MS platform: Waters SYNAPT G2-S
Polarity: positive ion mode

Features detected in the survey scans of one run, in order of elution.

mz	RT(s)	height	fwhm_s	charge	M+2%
1038.457	355	5.1e3	5	3	-
1039.229	364	7.5e3	6	-	-
1036.682	366	5.0e3	7	-	-
995.388	367	7.0e3	8	-	-
995.543	367	4.8e3	8	-	-
982.162	370	6.3e3	4	-	-
1181.642	370	5.0e3	11	-	-
1039.411	370	2.7e3	10	-	-
1170.696	371	2.8e3	11	-	-
1169.071	371	2.0e3	41	-	-
1166.135	373	5.5e3	7	-	-
1169.327	373	4.6e3	14	-	-
1169.950	374	3.3e3	9	-	-
1097.479	375	7.0e3	3	-	-
1101.363	375	6.2e3	7	-	-
1101.128	375	5.6e3	7	-	-
1169.314	375	2.6e3	7	-	-
1039.511	376	6.8e3	9	2	-
318.136	376	6.2e3	3	-	-
933.463	376	1.6e3	10	-	-
1039.669	377	6.0e3	6	3	-
1181.458	377	5.2e3	8	-	-
1097.717	377	3.9e3	9	-	-
1101.306	377	2.7e3	26	-	-
982.218	378	6.2e3	5	-	-
995.444	378	4.9e3	6	-	-
985.641	378	4.7e3	14	-	-
1100.831	378	2.3e3	21	-	-
1101.071	378	2.0e3	11	-	-
1100.358	379	2.1e3	12	-	-
1169.506	379	1.9e3	17	-	-
1165.885	379	1.4e3	13	-	-
1050.798	379	1.0e3	8	-	-
1169.692	380	6.0e3	8	3	-
1169.128	380	5.3e3	6	-	-
984.795	380	2.0e3	8	-	-
1039.288	380	1.7e3	5	-	-
1098.074	380	1.3e3	22	-	-
936.609	380	1.0e3	7	-	-
985.851	381	6.7e3	4	-	-
985.485	381	6.2e3	4	-	-
1100.893	381	1.7e3	17	-	-
1050.456	382	6.7e3	5	-	-
982.480	382	1.9e3	15	-	-
1100.249	382	1.7e3	10	-	-
1101.953	382	1.3e3	7	-	-
1097.796	382	1.0e3	7	-	-
1166.386	383	2.9e3	10	-	-
1112.612	383	1.8e3	16	-	-
237.148	384	5.4e3	6	-	-
1169.462	384	2.2e3	20	-	-
1037.071	385	1.7e3	11	-	-
1169.001	385	1.6e3	10	-	-
982.109	385	1.5e3	16	-	-
1112.195	385	1.3e3	7	-	-
1112.543	385	1.1e3	9	-	-
1170.758	385	9.6e2	5	-	-
1181.948	386	7.3e3	6	-	-
1170.635	386	6.0e3	5	-	-
1170.073	386	5.7e3	7	-	-
1097.892	386	2.3e3	16	-	-
1181.393	386	1.7e3	10	-	-
1039.950	386	1.1e3	10	-	-
1177.325	386	8.4e2	7	-	-
1181.770	387	2.8e3	19	-	-
1039.784	387	1.4e3	12	3	-
985.957	387	9.1e2	12	-	-
1097.656	389	3.6e3	20	-	-
936.409	389	2.1e3	14	-	-
985.585	389	1.6e3	31	-	-
1165.885	389	1.5e3	8	-	-
1170.062	389	1.4e3	10	-	-
301.070	389	1.3e3	10	-	-
933.361	389	9.0e2	17	-	-
1097.362	389	8.6e2	8	-	-
1100.382	391	7.3e3	9	-	-
1036.845	391	6.7e3	4	-	-
1036.957	391	6.6e3	4	-	-
1036.788	391	6.4e3	7	-	-
1040.615	391	6.0e3	4	-	-
269.081	391	6.0e3	4	-	-
1101.544	391	5.6e3	11	-	-
1101.124	391	4.8e3	8	-	-
1112.431	391	4.2e3	10	-	-
1165.944	391	1.2e3	18	-	-
1100.478	392	3.6e3	18	-	-
1169.147	392	1.5e3	16	-	-
1039.180	392	1.2e3	12	-	-
1112.252	393	4.8e3	5	-	-
936.504	393	1.1e3	12	-	-
1040.059	394	6.5e3	6	-	-
1169.584	394	5.4e3	4	-	-
1166.012	394	5.0e3	4	-	-
1170.269	394	5.0e3	9	-	-
1166.585	394	4.8e3	7	-	-
1166.454	394	4.2e3	15	-	-
936.557	394	1.6e3	17	-	-
985.903	394	1.1e3	16	-	-
1101.605	395	3.0e3	6	-	-
1101.652	395	1.9e3	7	-	-
1112.561	395	1.6e3	8	-	-
1100.309	395	1.3e3	17	-	-
1166.696	395	9.3e2	11	-	-
1170.570	396	1.8e3	23	-	-
1101.835	396	1.7e3	15	-	-
1169.639	396	1.3e3	21	-	-
1101.183	396	1.2e3	9	-	-
982.433	397	1.2e3	14	-	-
1097.426	397	1.2e3	10	-	-
1050.573	398	7.0e3	7	-	-
1039.290	398	4.8e3	7	-	-
1036.644	398	4.6e3	5	-	-
1040.127	398	3.8e3	8	-	-
1169.515	398	1.8e3	7	-	-
984.806	398	1.7e3	10	-	-
982.485	398	1.6e3	15	-	-
1169.696	398	1.5e3	7	-	-
1036.678	399	7.2e3	6	-	-
1040.348	399	6.7e3	6	3	-
1166.140	399	2.4e3	12	-	-
985.375	400	6.0e3	7	-	-
985.435	400	1.8e3	21	-	-
1169.333	400	1.3e3	7	-	-
1050.799	400	1.1e3	10	-	-
1169.566	401	1.0e3	9	-	-
219.136	402	3.8e3	7	-	-
1170.452	402	1.8e3	19	-	-
1101.254	402	1.6e3	23	-	-
1166.440	402	1.5e3	9	-	-
1039.336	402	1.4e3	21	-	-
1040.464	402	1.1e3	9	-	-
1039.567	402	1.1e3	7	-	-
1099.228	402	6.3e2	11	-	-
1101.243	403	5.2e3	10	-	-
1097.949	403	4.8e3	7	-	-
250.178	403	4.8e3	6	-	-
1039.619	403	1.0e3	19	1	-
1170.695	403	1.0e3	14	-	-
985.481	403	1.0e3	17	-	-
1170.576	405	2.0e3	11	-	-
1181.646	405	1.9e3	9	-	-
1039.509	405	1.7e3	10	-	-
1169.881	405	1.4e3	17	-	-
1101.958	405	1.4e3	11	-	-
1166.568	405	1.4e3	21	-	-
1100.880	405	1.3e3	7	-	-
1112.126	405	1.1e3	8	-	-
1101.192	405	9.9e2	21	-	-
984.740	405	9.2e2	11	-	-
1166.273	406	2.3e3	4	-	-
1100.358	406	1.5e3	13	-	-
936.312	406	1.1e3	11	-	-
982.535	406	1.1e3	8	-	-
1050.348	406	9.1e2	11	-	-
935.708	406	6.9e2	9	-	-
1039.955	406	6.5e2	6	-	-
1100.419	407	2.2e3	11	-	-
1036.511	407	1.2e3	19	-	-
984.695	407	1.1e3	7	-	-
237.148	408	1.3e3	12	-	-
1039.729	408	1.3e3	18	-	-
1168.953	409	5.3e3	5	-	-
1169.386	409	4.9e3	4	-	-
1170.755	409	3.1e3	8	-	-
1040.453	409	1.2e3	26	-	-
144.992	409	4.7e2	5	-	-
1036.750	410	1.1e3	7	-	-
1168.499	410	9.8e2	7	-	-
1181.974	410	9.0e2	8	-	-
1100.658	411	7.1e3	3	-	-
1100.837	411	5.2e3	7	-	-
1101.714	411	3.8e3	9	-	-
1181.582	411	1.2e3	28	2	-
1037.011	411	1.2e3	15	-	-
1182.209	411	8.8e2	14	-	-
984.644	411	5.9e2	8	-	-
1166.128	412	1.9e3	9	-	-
1181.893	412	1.4e3	19	-	-
1039.563	412	1.2e3	17	-	-
982.271	412	1.0e3	20	-	-
1181.757	412	8.6e2	10	-	-
1169.507	413	9.8e2	17	-	-
1181.953	414	1.2e3	12	-	-
1112.313	414	9.9e2	12	-	-
1097.593	414	7.7e2	18	-	-
1100.367	414	6.4e2	5	-	-
1097.900	415	1.4e3	11	-	-
1040.398	415	1.2e3	7	-	-
1101.667	415	9.0e2	10	-	-
1040.358	416	7.0e2	6	-	-
1112.262	418	1.4e3	7	-	-
1037.071	418	9.8e2	12	-	-
1036.632	418	6.7e2	10	-	-
1050.687	418	6.7e2	17	-	-
1170.282	418	4.8e2	6	-	-
1169.327	419	1.3e3	19	-	-
1112.250	419	1.1e3	10	-	-
1040.069	419	9.1e2	6	-	-
1036.680	419	8.7e2	12	-	-
1112.547	419	8.1e2	9	-	-
144.992	419	5.9e2	31	-	-
982.329	420	9.6e2	14	-	-
165.128	420	6.3e2	7	-	-
982.485	420	5.8e2	10	-	-
332.153	421	2.0e3	7	-	-
1039.396	421	9.8e2	13	-	-
984.850	421	5.1e2	10	-	-
308.207	421	4.5e2	11	-	-
1181.835	422	1.6e3	6	-	-
1178.269	422	6.5e2	9	-	-
1101.835	422	6.0e2	4	-	-
1036.804	423	7.3e2	8	-	-
1101.654	424	1.1e3	6	-	-
1112.202	424	6.4e2	8	-	-
1112.485	424	5.6e2	9	-	-
1098.021	425	7.6e2	8	-	-
1070.558	425	6.1e2	6	-	-
1040.293	425	5.1e2	7	-	-
1097.885	426	1.1e3	10	-	-
1101.538	426	7.8e2	7	-	-
1097.485	427	6.6e2	12	-	-
1169.133	427	6.2e2	10	-	-
1181.512	427	5.9e2	12	-	-
1169.378	427	4.5e2	8	-	-
1040.278	427	4.4e2	9	-	-
323.183	427	3.9e2	9	-	-
1097.768	428	5.0e2	12	-	-
1050.630	428	3.8e2	8	-	-
1100.478	430	5.0e2	5	-	-
1169.573	430	4.0e2	8	-	-
982.371	431	4.0e2	9	-	-
376.259	432	5.9e3	3	-	-
398.241	432	1.3e3	3	-	-
460.193	434	9.1e2	3	-	-
423.235	434	7.2e2	11	-	-
1097.905	434	7.0e2	10	-	-
1166.190	434	4.0e2	4	-	-
1112.421	434	4.0e2	6	-	-
1166.458	435	6.7e2	10	-	-
1097.607	436	4.9e2	10	-	-
1100.656	436	4.4e2	14	-	-
179.143	437	6.4e3	8	1	-
344.152	437	5.1e2	9	-	-
464.282	437	3.5e2	10	-	-
368.150	438	3.9e3	8	1	6
384.117	438	2.0e3	9	1	-
390.132	438	6.7e2	9	-	-
406.105	438	6.0e2	10	-	-
444.147	438	5.1e2	7	-	-
402.087	439	4.1e2	8	-	-
357.207	440	2.2e3	6	-	-
336.252	440	7.3e2	7	-	-
348.326	448	3.9e2	16	-	-
219.138	449	3.8e2	8	-	-
337.200	450	7.5e2	6	-	-
268.263	451	5.9e3	6	-	-
337.235	451	7.0e2	6	-	-
353.209	451	4.3e2	6	-	-
346.310	452	1.0e3	6	-	-
149.060	454	1.7e3	6	-	-
350.254	454	9.7e2	25	1	-
307.188	455	1.4e3	8	1	-
323.162	456	3.8e2	11	-	-
244.227	457	1.0e3	3	-	-
229.087	457	5.5e2	4	-	-
103.076	458	6.5e3	3	1	-
175.133	458	6.3e3	3	-	-
359.240	458	1.7e3	3	-	-
375.211	458	7.1e2	4	-	-
972.478	462	5.4e2	17	-	-
320.255	463	1.1e3	5	-	-
732.548	463	5.7e2	5	-	-
334.235	465	6.6e2	6	-	-
823.313	466	2.8e3	3	1	-
839.288	466	2.4e3	3	-	-
494.325	466	2.3e3	6	-	-
818.357	466	2.0e3	3	-	-
357.169	466	4.5e2	10	-	-
975.497	470	7.7e2	29	-	-
397.163	470	4.0e2	19	-	-
317.175	470	4.0e2	6	-	-
329.209	470	4.0e2	7	-	-
526.291	473	5.1e2	9	1	-
568.338	474	1.1e3	5	-	-
480.344	474	1.0e3	3	-	-
974.504	474	8.4e2	10	1	-
355.285	474	5.8e2	7	-	-
318.239	475	1.6e3	3	-	-
314.283	475	1.0e3	4	-	-
279.232	475	5.2e2	11	-	-
388.345	475	4.3e2	3	-	-
289.154	476	2.2e3	4	-	-
544.337	476	1.2e3	5	-	-
790.588	477	6.9e2	5	-	-
374.341	478	5.1e2	12	-	-
445.264	478	3.7e2	16	-	-
974.491	479	1.7e3	28	-	-
212.238	480	6.9e2	5	-	-
119.085	480	4.9e2	4	-	-
334.215	481	5.7e2	5	-	-
972.469	481	4.4e2	9	-	-
296.294	483	2.3e3	4	-	-
399.357	483	1.8e3	4	-	-
322.273	484	7.0e2	8	-	-
520.343	484	4.0e2	7	-	-
413.136	486	8.3e2	7	-	-
163.076	486	6.1e2	7	-	-
325.212	486	4.7e2	5	-	-
277.218	486	4.2e2	5	-	-
240.269	487	5.0e3	3	-	-
381.109	487	2.3e3	6	1	10
621.355	487	6.4e2	6	-	-
351.192	487	6.1e2	10	-	-
105.034	487	5.1e2	6	-	-
283.263	488	1.9e3	4	-	-
269.209	488	1.6e3	3	-	-
577.203	488	7.4e2	4	-	-
282.279	488	3.8e2	9	-	-
286.310	489	2.5e3	4	1	-
335.219	489	1.3e3	10	1	-
313.236	489	9.1e2	4	-	-
565.351	489	6.4e2	4	-	-
445.257	489	4.5e2	15	-	-
422.235	490	3.8e3	7	-	-
429.282	490	1.5e3	6	1	-
584.401	490	5.4e2	8	-	-
864.593	490	5.3e2	6	-	-
620.434	490	5.1e2	7	-	-
753.436	490	4.7e2	8	1	-
313.273	490	3.6e2	10	-	-
440.357	490	3.6e2	8	-	-
688.483	491	7.4e3	8	1	9
395.206	491	5.7e3	4	-	-
473.308	491	5.5e3	4	1	6
732.509	491	4.6e3	7	1	9
227.201	491	3.6e3	8	1	-
776.535	491	2.5e3	7	1	16
489.283	491	2.4e3	4	1	14
519.324	491	2.2e3	3	-	-
451.326	491	2.1e3	5	1	-
149.024	491	2.0e3	3	-	-
665.387	491	1.6e3	9	1	12
820.562	491	1.3e3	6	1	-
104.107	491	1.3e3	9	-	-
467.228	491	1.3e3	7	-	-
649.414	491	9.8e2	9	1	-
709.412	491	8.2e2	7	1	14
341.317	491	5.4e2	5	-	-
671.456	491	5.3e2	7	-	-
622.354	491	3.7e2	5	-	-
777.550	491	3.4e2	5	-	-
512.378	492	2.5e3	8	1	-
400.342	492	1.5e3	5	-	-
627.431	492	1.2e3	7	1	-
628.428	492	4.6e2	8	-	-
517.334	493	7.0e3	4	1	-
495.352	493	5.0e3	5	-	-
539.378	493	4.6e3	5	1	6
372.347	493	4.4e3	3	-	-
561.361	493	3.6e3	5	1	6
533.308	493	3.5e3	5	1	-
577.334	493	3.2e3	5	1	8
583.405	493	3.2e3	7	1	-
621.360	493	2.5e3	6	1	11
605.386	493	2.2e3	6	1	-
622.363	493	8.6e2	7	1	-
277.215	493	8.0e2	5	-	-
978.389	493	4.8e2	5	-	-
693.437	493	4.8e2	7	-	-
963.418	493	4.8e2	4	-	-
139.988	494	3.5e2	5	-	-
304.299	495	1.6e3	4	1	-
301.141	496	6.9e3	4	1	-
428.373	496	9.3e2	7	-	-
555.296	497	3.5e2	7	-	-
320.256	498	1.4e3	7	-	-
544.337	498	1.3e3	3	-	-
972.476	498	3.7e2	19	-	-
416.374	499	1.2e3	10	-	-
416.372	500	1.5e3	5	-	-
104.108	500	6.3e2	5	-	-
358.368	502	2.3e3	4	-	-
378.261	502	6.8e2	8	-	-
349.236	502	3.5e2	6	-	-
365.139	503	4.1e2	4	-	-
369.385	504	9.1e2	4	-	-
565.387	504	5.8e2	14	-	-
614.446	505	2.3e3	3	1	-
526.393	506	2.3e3	3	-	-
570.420	506	2.3e3	3	1	-
227.201	507	6.1e3	4	1	-
508.375	507	5.7e3	3	-	-
506.359	507	1.4e3	4	-	-
542.426	507	4.7e2	3	-	-
556.440	507	3.8e2	10	-	-
597.083	508	4.0e3	3	-	-
613.057	508	3.2e3	3	-	-
575.101	508	2.2e3	3	1	-
283.224	508	2.1e3	5	-	-
592.128	508	2.1e3	3	-	-
